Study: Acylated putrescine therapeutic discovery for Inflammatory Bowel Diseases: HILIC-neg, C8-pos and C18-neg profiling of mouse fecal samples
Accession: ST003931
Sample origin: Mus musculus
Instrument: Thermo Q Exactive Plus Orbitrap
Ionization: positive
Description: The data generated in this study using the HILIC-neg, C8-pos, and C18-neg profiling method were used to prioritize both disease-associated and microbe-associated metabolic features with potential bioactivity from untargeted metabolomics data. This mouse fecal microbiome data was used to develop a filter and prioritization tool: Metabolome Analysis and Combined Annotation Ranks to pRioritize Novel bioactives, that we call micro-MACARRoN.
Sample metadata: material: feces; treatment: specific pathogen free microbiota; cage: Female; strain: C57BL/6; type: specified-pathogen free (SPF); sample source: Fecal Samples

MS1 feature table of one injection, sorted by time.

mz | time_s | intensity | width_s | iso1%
684.752 | 493 | 3.4e5 | 5 | -
798.588 | 493 | 1.1e6 | 8 | -
417.400 | 493 | 8.9e5 | 4 | -
618.524 | 493 | 5.5e5 | 3 | 45
814.267 | 493 | 5.2e5 | 8 | -
721.877 | 493 | 4.6e5 | 9 | -
489.392 | 493 | 4.3e5 | 5 | -
891.648 | 493 | 4.3e5 | 4 | -
596.545 | 493 | 4.0e5 | 3 | 42
637.516 | 493 | 3.8e5 | 5 | 42
704.514 | 493 | 3.4e5 | 6 | -
433.424 | 493 | 1.8e6 | 4 | 21
603.701 | 493 | 1.3e6 | 8 | -
536.166 | 493 | 1.2e6 | 4 | 47
555.920 | 493 | 7.5e5 | 8 | -
490.426 | 493 | 4.7e5 | 6 | -
1072.796 | 493 | 4.7e5 | 9 | -
662.739 | 493 | 4.2e5 | 7 | -
851.762 | 494 | 1.5e6 | 3 | 59
829.780 | 494 | 1.2e6 | 3 | 65
544.509 | 494 | 9.7e5 | 4 | 37
662.487 | 494 | 8.5e5 | 7 | -
453.350 | 494 | 4.1e5 | 4 | 29
584.501 | 494 | 1.1e6 | 5 | 43
799.257 | 494 | 9.7e5 | 9 | -
673.244 | 494 | 6.8e5 | 7 | -
636.517 | 494 | 3.6e5 | 3 | -
876.637 | 494 | 3.4e5 | 7 | -
798.923 | 494 | 1.5e6 | 8 | -
429.409 | 494 | 1.3e6 | 5 | 36
603.952 | 494 | 9.0e5 | 9 | -
604.202 | 494 | 6.9e5 | 6 | -
877.306 | 494 | 3.6e5 | 7 | -
446.436 | 494 | 7.6e5 | 4 | 39
593.196 | 494 | 4.7e5 | 8 | -
726.560 | 494 | 3.5e5 | 4 | -
876.972 | 495 | 5.9e5 | 6 | -
752.728 | 495 | 3.1e5 | 5 | -
662.237 | 495 | 7.1e5 | 9 | -
780.553 | 495 | 7.0e5 | 5 | 52
1071.793 | 495 | 6.2e5 | 8 | 101
651.732 | 495 | 5.4e5 | 6 | -
545.666 | 495 | 3.4e5 | 9 | -
592.694 | 495 | 1.3e6 | 8 | -
679.491 | 495 | 1.2e6 | 4 | 44
544.913 | 495 | 1.0e6 | 8 | 72
592.945 | 495 | 9.4e5 | 8 | -
725.556 | 495 | 8.5e5 | 4 | -
784.916 | 495 | 7.1e5 | 8 | -
661.986 | 495 | 7.1e5 | 6 | -
799.592 | 495 | 7.0e5 | 6 | -
709.558 | 495 | 6.5e5 | 4 | 38
726.509 | 495 | 6.1e5 | 2 | 63
530.478 | 495 | 5.4e5 | 7 | 40
862.631 | 495 | 5.4e5 | 7 | -
721.567 | 495 | 4.4e5 | 4 | -
661.480 | 495 | 4.3e5 | 4 | -
701.473 | 495 | 3.7e5 | 5 | 37
614.535 | 495 | 3.3e5 | 4 | 51
440.446 | 495 | 3.3e5 | 4 | -
725.517 | 496 | 1.8e6 | 7 | -
783.913 | 496 | 1.4e6 | 8 | 117
672.578 | 496 | 1.4e6 | 4 | 45
545.164 | 496 | 1.1e6 | 9 | -
720.563 | 496 | 9.9e5 | 3 | -
651.231 | 496 | 9.1e5 | 9 | -
639.973 | 496 | 8.6e5 | 6 | 123
650.980 | 496 | 7.7e5 | 7 | 99
535.433 | 496 | 3.5e5 | 5 | -
769.238 | 496 | 1.4e6 | 8 | 52
582.546 | 496 | 1.4e6 | 4 | 38
721.542 | 496 | 1.2e6 | 9 | -
592.444 | 496 | 9.7e5 | 9 | -
744.554 | 496 | 9.2e5 | 4 | 48
526.519 | 496 | 7.8e5 | 4 | 35
847.287 | 496 | 5.7e5 | 9 | -
726.516 | 496 | 5.3e5 | 2 | -
861.962 | 496 | 4.1e5 | 6 | 154
581.939 | 497 | 9.2e5 | 9 | -
635.465 | 497 | 7.3e5 | 4 | -
407.319 | 497 | 4.2e5 | 4 | -
604.528 | 497 | 7.0e5 | 3 | 41
475.307 | 497 | 3.5e5 | 4 | 38
640.726 | 497 | 6.2e5 | 6 | -
699.012 | 497 | 4.4e5 | 6 | -
569.382 | 497 | 3.8e5 | 5 | 39
707.506 | 497 | 6.1e5 | 4 | 44
548.502 | 497 | 3.6e5 | 4 | -
581.688 | 498 | 1.1e6 | 9 | 41
724.570 | 498 | 9.8e5 | 3 | 41
939.602 | 498 | 9.0e5 | 3 | 47
702.588 | 498 | 7.0e5 | 4 | -
570.932 | 498 | 6.5e5 | 9 | -
934.646 | 498 | 6.0e5 | 3 | 62
702.552 | 498 | 4.5e5 | 4 | -
1099.622 | 498 | 3.6e5 | 4 | -
749.533 | 498 | 3.6e5 | 5 | 36
752.618 | 498 | 3.3e5 | 3 | 46
731.522 | 498 | 3.2e5 | 4 | 36
709.516 | 498 | 3.1e5 | 6 | -
